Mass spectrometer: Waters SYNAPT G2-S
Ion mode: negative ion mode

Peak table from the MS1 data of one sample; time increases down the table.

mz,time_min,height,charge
412.980,1.22,8.2e2,-
323.035,1.22,7.4e2,-
363.085,1.22,5.7e2,-
261.053,1.22,4.7e2,-
331.009,1.22,4.3e2,-
226.034,1.22,4.0e2,-
274.049,1.22,3.7e2,-
279.017,1.22,3.6e2,-
366.039,1.22,3.2e2,-
248.021,1.22,3.2e2,-
532.031,1.22,2.8e2,-
241.081,1.22,2.6e2,-
254.980,1.22,2.5e2,-
162.022,1.24,3.4e3,1
222.990,1.24,2.1e3,-
172.060,1.24,1.9e3,-
230.065,1.24,1.1e3,-
257.076,1.24,9.9e2,-
419.090,1.24,6.5e2,-
158.925,1.24,4.0e2,-
291.060,1.24,3.3e2,-
154.997,1.24,2.3e2,-
362.046,1.25,4.2e3,-
165.021,1.25,4.0e3,-
167.034,1.25,3.7e3,-
565.072,1.25,2.7e3,-
184.060,1.25,2.1e3,-
277.000,1.25,1.9e3,-
271.006,1.25,1.6e3,-
191.055,1.25,1.5e3,-
227.018,1.25,7.6e2,-
365.151,1.25,6.9e2,-
187.072,1.25,6.8e2,-
148.972,1.25,5.1e2,-
260.075,1.25,4.1e2,-
145.050,1.25,3.5e2,-
327.072,1.25,3.3e2,-
109.029,1.25,2.8e2,-
188.985,1.27,4.1e3,-
148.039,1.27,3.0e3,-
